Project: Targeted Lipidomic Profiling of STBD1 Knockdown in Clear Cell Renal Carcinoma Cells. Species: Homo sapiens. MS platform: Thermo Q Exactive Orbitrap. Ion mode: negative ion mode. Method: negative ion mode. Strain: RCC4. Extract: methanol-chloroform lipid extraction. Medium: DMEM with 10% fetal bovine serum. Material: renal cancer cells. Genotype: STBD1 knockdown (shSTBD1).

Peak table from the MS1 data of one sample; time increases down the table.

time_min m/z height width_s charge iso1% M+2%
8.08 1450.134 1.6e5 6 1 97 -
8.08 1019.516 1.5e5 7 - - -
8.08 918.549 1.3e5 10 1 56 -
8.08 1519.126 1.1e5 6 - - -
8.08 873.511 1.0e5 7 1 59 -
8.08 1538.101 6.9e4 6 - - -
8.08 747.495 5.9e4 6 - - -
8.08 960.474 5.6e4 6 - - -
8.08 201.149 3.2e4 31 - - -
8.10 311.202 1.5e5 32 1 20 -
8.10 892.489 1.1e5 6 1 82 -
8.10 764.556 1.0e5 6 - - -
8.10 712.492 8.3e4 11 1 64 -
8.10 233.154 4.1e4 8 - - -
8.13 242.176 1.3e5 11 - - -
8.13 383.353 1.0e5 10 - - -
8.13 745.484 8.6e4 15 - - -
8.13 257.176 5.0e4 39 - - -
8.13 261.134 4.9e4 45 - - -
8.16 514.275 1.4e5 6 - - -
8.16 421.227 1.2e5 6 - - -
8.16 821.533 1.1e5 14 - - -
8.16 239.903 8.0e4 18 - - -
8.18 699.479 1.6e5 11 1 46 -
8.18 742.500 1.5e5 10 - - -
8.18 700.528 1.3e5 10 - - -
8.18 997.524 1.2e5 14 - - -
8.18 256.955 1.2e5 27 - - -
8.18 271.228 9.3e4 58 - - -
8.18 313.239 7.6e4 37 - - -
8.21 787.550 1.6e5 13 - - -
8.21 690.509 9.6e4 13 1 50 -
8.23 236.105 1.3e5 187 - - -
8.23 840.597 1.1e5 6 - - -
8.23 1089.512 1.1e5 6 - - -
8.23 1593.088 1.0e5 5 - - -
8.23 943.509 9.1e4 6 - - -
8.23 808.489 7.0e4 13 - - -
8.23 621.306 6.7e4 5 - - -
8.23 367.264 4.4e4 32 - - -
8.26 979.553 1.7e5 6 - - -
8.26 231.931 1.1e5 32 - - -
8.26 887.512 7.7e4 10 - - -
8.26 491.360 5.3e4 26 - - -
8.29 899.565 1.2e5 11 1 61 -
8.29 986.601 1.0e5 8 - - -
8.29 339.233 5.3e4 13 - - -
8.32 622.466 1.0e5 7 - - -
8.32 508.474 8.8e4 7 - - -
8.32 1323.218 7.0e4 8 - - -
8.34 902.491 1.2e5 6 - - -
8.34 1048.495 9.0e4 10 - - -
8.34 1042.478 6.8e4 8 - - -
8.34 828.507 6.0e4 8 - - -
8.34 890.524 5.7e4 8 - - -
8.34 878.552 5.7e4 6 - - -
8.34 306.938 2.3e4 6 - - -
8.37 1508.092 1.6e5 8 - - -
8.37 906.503 1.0e5 10 - - -
8.37 834.501 9.4e4 8 - - -
8.37 850.483 8.3e4 6 - - -
8.37 974.489 7.3e4 8 - - -
8.37 783.500 6.9e4 10 - - -
8.37 361.163 6.8e4 10 - - -
8.37 229.874 4.3e4 8 - - -
8.40 793.535 1.0e5 26 - - -
8.42 836.582 1.6e5 10 1 54 -
8.42 924.461 1.2e5 6 - - -
8.42 829.570 8.1e4 6 - - -
8.42 883.493 6.6e4 11 - - -
8.42 201.076 3.5e4 8 - - -
8.45 1479.063 9.3e4 5 - - -
8.45 778.456 7.6e4 6 - - -
8.45 229.144 7.4e4 16 - - -
8.45 988.551 5.9e4 19 - - -
8.48 873.551 1.6e5 10 - - -
8.48 662.477 1.4e5 8 - - -
8.48 242.943 4.4e4 29 - - -
8.50 1446.077 1.7e5 5 1 105 -
8.50 648.483 1.6e5 6 - - -
8.50 261.134 5.3e4 26 - - -
8.50 271.191 5.1e4 16 - - -
8.53 739.552 1.5e5 11 - - -
8.53 786.571 1.4e5 6 - - -
8.53 221.154 8.8e4 68 - - -
8.53 843.481 8.5e4 8 1 78 -
8.56 814.500 1.0e5 8 - - -
8.56 248.960 9.1e4 32 - - -
8.58 764.548 1.4e5 8 1 55 -
8.58 742.539 1.2e5 16 1 47 -
8.58 794.533 8.0e4 24 - - -
8.58 932.517 7.0e4 11 - - -
8.58 1560.123 4.5e4 6 1 113 -
8.58 210.949 3.1e4 16 - - -
8.58 207.139 2.4e4 13 - - -
8.61 756.480 1.6e5 8 1 44 -
8.61 1006.522 1.4e5 15 1 65 -
8.61 860.519 1.1e5 10 - - -
8.61 928.507 7.4e4 11 - - -
8.61 824.467 6.1e4 6 - - -
8.61 1074.510 5.9e4 10 - - -
8.61 381.280 3.9e4 16 - - -
8.61 752.540 3.7e4 13 - - -
8.61 996.494 3.6e4 8 - - -
8.64 808.511 1.2e5 24 1 57 -
8.64 790.501 1.1e5 8 1 54 -
8.64 696.497 1.0e5 8 1 42 -
8.64 822.562 7.8e4 8 - - -
8.64 876.499 7.4e4 13 1 55 -
8.64 708.497 6.1e4 6 - - -
8.64 491.360 5.0e4 16 - - -
8.64 858.487 4.5e4 10 - - -
8.64 855.524 2.4e4 10 - - -
8.67 1023.542 1.6e5 7 1 54 -
8.67 911.566 1.4e5 7 1 52 -
8.67 1091.527 9.3e4 7 - - -
8.67 821.554 8.4e4 11 - - -
8.67 874.484 7.7e4 8 - - -
8.67 860.582 4.3e4 8 - - -
8.67 770.535 3.7e4 8 - - -
8.67 311.223 3.4e4 15 - - -
8.67 299.259 3.3e4 13 - - -
8.67 864.573 2.8e4 8 - - -
8.67 326.221 2.6e4 13 - - -
8.67 215.092 2.1e4 11 - - -
8.69 1076.638 1.3e5 10 1 76 -
8.69 1032.539 1.1e5 10 1 61 -
8.69 768.556 1.0e5 8 - - -
8.69 1100.525 3.9e4 10 - - -
8.69 817.520 2.7e4 11 - - -
8.72 850.483 1.5e5 8 1 37 -
8.72 818.547 9.9e4 10 1 75 57
8.72 843.538 7.6e4 11 - - -
8.72 943.553 4.7e4 8 - - -
8.72 954.522 4.3e4 8 - - -
8.72 221.842 3.5e4 10 - - -
8.72 1026.520 3.4e4 6 - - -
8.72 772.467 2.8e4 8 - - -
8.72 310.931 2.7e4 13 - - -
8.72 289.886 2.4e4 10 - - -
8.72 255.124 2.0e4 10 - - -
8.72 211.061 1.6e4 8 - - -
8.75 546.466 1.6e5 7 - - -
8.75 968.485 1.0e5 7 - - -
8.75 918.472 6.3e4 7 - - -
8.75 822.481 6.2e4 7 1 57 -
8.75 247.119 4.5e4 13 - - -
8.75 384.936 4.5e4 15 - - -
8.75 238.891 4.0e4 11 - - -
8.75 227.129 3.6e4 8 - - -
8.75 213.113 3.5e4 13 - - -
8.75 219.845 3.1e4 13 - - -
8.75 295.228 2.4e4 11 - - -
8.75 204.940 2.3e4 11 - - -
8.75 241.181 2.2e4 10 - - -
8.77 920.564 1.3e5 6 - - -
8.77 899.567 9.5e4 7 - - -
8.77 858.525 8.4e4 6 - - -
8.77 1436.864 4.6e4 6 - - -
8.80 206.972 1.3e5 97 - - -
8.80 239.903 7.4e4 18 - - -
8.80 239.949 4.8e4 6 - - -
8.80 221.024 4.5e4 16 - - -
8.83 855.561 1.7e5 13 1 47 39
8.85 576.154 1.8e5 5 - - -
8.85 1567.102 9.5e4 8 - - -
8.85 795.592 8.5e4 11 - - -
8.85 255.233 4.9e4 68 - - -
8.88 927.564 1.1e5 9 - - -
8.88 603.533 1.0e5 6 - - -
8.88 1686.186 9.3e4 11 - - -
8.88 1543.167 9.0e4 11 - - -
8.88 995.549 7.0e4 13 - - -
8.88 285.207 5.7e4 42 - - -
8.91 864.586 1.3e5 14 - - -
8.91 528.527 1.3e5 8 - - -
8.91 882.488 1.3e5 13 1 68 -
8.91 434.380 9.0e4 6 - - -
8.91 341.233 6.8e4 26 - - -
8.91 243.160 6.1e4 23 - - -
8.91 255.160 4.8e4 16 - - -
8.91 828.538 4.0e4 17 - - -
8.93 611.457 1.7e5 10 1 39 -
8.93 601.535 1.6e5 6 - - -
8.93 760.550 1.6e5 19 1 42 -
8.93 591.523 1.1e5 13 - - -
8.93 201.113 9.2e4 27 - - -
8.93 849.574 6.2e4 13 - - -
8.96 804.537 1.1e5 6 - - -
8.96 761.531 8.3e4 6 - - -
8.99 981.569 9.0e4 5 - - -
8.99 840.576 6.7e4 8 - - -
8.99 1097.702 6.6e4 6 - - -
8.99 923.587 6.5e4 10 - - -
8.99 1069.552 5.3e4 15 - - -
8.99 361.163 5.1e4 15 - - -
8.99 877.503 3.7e4 13 - - -
8.99 843.535 3.3e4 13 - - -
8.99 911.585 3.1e4 8 - - -
8.99 210.949 2.6e4 11 - - -
9.01 588.477 1.1e5 8 - - -
9.01 890.575 1.1e5 6 - - -
9.01 1259.799 9.0e4 8 1 68 -
9.01 806.547 6.1e4 10 1 48 -
9.01 552.500 5.8e4 6 - - -
9.01 990.567 4.6e4 11 - - -
9.01 946.533 3.2e4 8 - - -
9.01 756.553 3.1e4 10 - - -
9.01 249.149 2.4e4 8 - - -
9.04 582.511 6.7e4 16 1 46 -
9.04 316.948 6.6e4 23 - - -
9.04 310.931 2.5e4 11 - - -
9.04 944.486 2.5e4 8 - - -
9.07 968.485 8.6e4 7 - - -
9.07 256.955 7.5e4 16 - - -
9.07 822.484 7.4e4 7 - - -
9.07 227.129 4.8e4 29 - - -
9.07 1020.538 4.8e4 8 - - -
9.07 239.949 4.6e4 26 - - -
9.07 953.554 4.5e4 10 - - -
9.07 874.534 3.3e4 10 - - -
9.07 327.218 2.3e4 10 - - -
9.07 1234.787 2.2e4 7 - - -
9.09 646.482 1.1e5 8 - - -
9.09 826.564 9.4e4 12 1 42 -
9.09 594.511 8.4e4 6 - - -
9.09 905.537 7.8e4 6 - - -
9.09 898.540 6.6e4 15 - - -
9.09 962.470 4.6e4 6 - - -
9.09 1007.583 3.9e4 6 - - -
9.09 384.936 3.6e4 8 - - -
9.09 890.470 2.8e4 8 - - -
9.09 229.920 2.1e4 8 - - -
9.12 880.569 1.1e5 11 1 77 43
9.12 248.960 8.2e4 15 - - -
9.12 871.551 2.5e4 10 - - -
9.15 708.546 1.7e5 7 - - -
9.15 845.528 1.4e5 8 - - -
9.15 491.360 6.8e4 18 1 37 -
9.15 948.553 5.2e4 10 1 94 -
9.15 767.508 5.2e4 8 - - -
9.15 367.264 3.4e4 26 - - -
9.15 233.103 3.0e4 23 - - -
9.18 830.551 1.3e5 18 1 56 -
9.18 1067.527 1.2e5 8 1 44 -
9.18 906.584 9.2e4 10 1 61 -
9.18 763.598 7.2e4 8 1 49 -
9.18 993.524 6.2e4 8 - - -
9.18 1135.515 5.0e4 6 - - -
9.18 989.511 4.3e4 6 - - -
9.18 974.569 4.3e4 6 - - -
9.18 315.254 4.2e4 10 - - -
9.18 899.544 4.1e4 11 - - -
9.18 241.181 2.7e4 20 - - -
9.18 228.160 2.6e4 18 - - -
9.18 215.165 2.5e4 20 - - -
9.18 473.306 2.5e4 15 - - -
9.18 257.139 2.3e4 18 - - -
9.18 225.113 1.8e4 12 - - -
9.20 822.440 1.0e5 6 - - -
9.20 920.459 8.4e4 8 - - -
9.20 852.471 8.3e4 10 1 70 -
9.20 921.524 8.2e4 8 1 53 -
9.20 1468.013 7.9e4 6 - - -
9.20 1610.072 7.7e4 6 - - -
9.20 994.463 6.5e4 10 - - -
9.20 770.497 4.5e4 13 - - -
9.20 275.916 3.4e4 6 - - -
9.20 947.532 3.0e4 15 - - -
9.20 211.097 3.0e4 24 - - -
9.20 387.239 2.9e4 18 - - -
9.20 255.197 2.7e4 24 - - -
9.20 220.146 2.6e4 18 - - -
9.20 283.265 2.6e4 23 - - -
9.20 213.077 2.2e4 16 - - -
9.23 926.475 1.7e5 10 1 45 -
9.23 1446.032 1.4e5 6 1 80 -
9.23 780.472 1.2e5 10 1 56 53
9.23 740.486 8.3e4 11 1 59 -
9.23 702.544 5.5e4 11 1 64 -
9.23 721.508 3.4e4 11 - - -
9.23 840.566 2.9e4 18 - - -
9.26 807.491 1.2e5 10 - - -
9.26 946.580 1.0e5 10 1 51 -
9.26 848.458 9.4e4 10 1 46 -
9.26 1472.050 8.7e4 6 1 106 -
9.26 835.532 8.1e4 10 - - -
9.26 862.560 5.8e4 13 - - -
9.26 421.227 3.9e4 13 - - -
9.26 270.216 2.6e4 10 - - -
9.26 809.482 2.4e4 11 - - -
9.26 471.333 2.3e4 13 - - -
9.26 299.223 2.0e4 13 - - -
9.28 952.492 1.5e5 10 1 55 -
9.28 806.487 1.3e5 8 - - -
9.28 904.608 8.5e4 10 1 78 -
9.28 1020.479 7.0e4 7 - - -
9.28 874.473 6.0e4 11 1 58 -
9.28 1499.067 5.5e4 8 - - -
9.28 902.515 4.6e4 7 - - -
9.28 283.171 3.7e4 15 - - -
9.28 341.270 2.6e4 24 - - -
9.28 473.307 2.6e4 11 - - -
9.28 844.533 2.4e4 8 - - -
9.31 843.592 1.6e5 16 1 39 -
9.31 796.512 1.1e5 8 1 40 -
9.31 911.573 7.4e4 7 - - -
9.31 215.092 2.2e4 15 - - -
9.34 957.569 1.7e5 8 1 53 -
9.34 948.594 1.5e5 7 1 41 -
9.34 856.566 1.2e5 10 - - -
9.34 842.532 8.6e4 11 - - -
9.34 866.589 6.2e4 6 - - -
9.34 1016.581 6.1e4 7 - - -
9.34 983.527 6.1e4 5 - - -
9.34 326.221 2.4e4 23 - - -
9.36 768.533 1.8e5 6 1 41 -
9.36 718.539 1.7e5 10 - - -
9.36 762.531 1.5e5 12 1 52 -
9.39 674.512 1.8e5 12 1 60 -
9.39 1008.538 1.4e5 6 - - -
9.39 852.573 4.1e4 6 - - -
9.42 856.536 1.3e5 13 1 60 -
9.42 1484.104 8.6e4 7 1 75 -
9.42 766.502 8.5e4 16 - - -
9.42 1701.133 6.8e4 8 - - -
9.42 793.519 6.5e4 8 - - -
9.42 1458.091 5.7e4 8 - - -
9.42 851.564 4.6e4 6 - - -
9.45 862.534 1.3e5 11 - - -
9.45 934.533 1.2e5 15 1 75 -
9.45 201.273 1.0e5 8 - - -
9.45 1510.117 9.0e4 16 1 102 -
9.45 821.101 7.0e4 6 - - -
9.45 213.113 4.2e4 123 - - -
9.48 805.517 1.3e5 8 - - -
9.48 249.970 5.5e4 19 - - -
9.48 339.233 4.1e4 34 - - -
9.50 858.527 1.7e5 8 - - -
9.50 1571.106 9.2e4 10 - - -
9.50 918.555 5.8e4 16 - - -
9.50 864.533 4.6e4 10 - - -
9.53 779.763 1.0e5 10 - - -
9.53 1574.139 6.9e4 15 1 124 -
9.56 696.488 1.6e5 6 - - -
9.56 626.536 8.1e4 7 - - -
9.56 204.360 5.1e4 10 - - -
9.56 299.259 4.3e4 50 - - -
9.58 1658.158 1.3e5 13 1 96 62
9.58 960.549 9.9e4 13 1 61 -
9.58 847.583 8.1e4 18 - - -
9.58 242.176 6.6e4 195 - - -
9.61 915.600 1.4e5 10 - - -
9.61 1534.121 1.0e5 8 1 112 85
9.61 1508.106 9.9e4 6 1 104 -
9.61 857.888 9.6e4 8 - - -
9.61 1685.175 9.4e4 8 - - -
9.61 803.620 7.5e4 8 - - -
9.61 858.943 6.6e4 6 - - -
9.61 1596.119 5.9e4 6 - - -
9.64 888.550 1.4e5 13 - - -
9.64 884.504 9.3e4 8 - - -
9.64 1008.538 8.9e4 13 1 66 -
9.64 829.585 7.1e4 13 - - -
9.64 882.559 5.7e4 13 - - -
9.64 687.498 5.4e4 24 - - -
9.66 607.554 1.7e5 7 1 51 -
9.66 1034.554 1.2e5 13 1 58 -
9.66 800.559 7.4e4 6 1 73 -
9.66 1102.540 4.6e4 6 - - -
9.66 1028.537 4.5e4 11 - - -
9.66 244.658 3.0e4 7 - - -
9.66 269.176 2.2e4 21 - - -
9.69 823.567 5.9e4 11 - - -
9.69 201.076 4.6e4 44 - - -
9.69 945.571 3.5e4 11 - - -
9.69 253.405 3.1e4 7 - - -
9.69 267.197 2.5e4 40 - - -
9.72 726.587 1.2e5 6 1 53 -
9.72 864.636 1.0e5 8 1 44 -
9.72 886.566 7.6e4 6 1 56 -
9.72 860.504 6.6e4 6 - - -
9.72 361.164 4.3e4 11 - - -
9.72 813.584 2.5e4 10 - - -
9.72 283.170 2.5e4 8 - - -
9.72 295.228 2.2e4 8 - - -
9.74 774.484 1.4e5 10 - - -
9.74 924.596 1.3e5 8 - - -
9.74 920.486 1.2e5 8 1 51 -
9.74 1476.103 9.2e4 8 1 95 -
9.74 862.597 8.6e4 15 1 74 -
9.74 754.540 8.1e4 23 1 61 -
9.74 625.517 7.5e4 7 - - -
9.74 1025.528 2.7e4 10 - - -
9.74 306.938 2.1e4 6 - - -
9.77 1434.053 9.6e4 6 1 80 -
9.77 1571.108 6.1e4 13 - - -
9.77 799.613 5.2e4 15 - - -
9.77 853.645 4.6e4 10 - - -
9.77 816.450 4.4e4 6 - - -
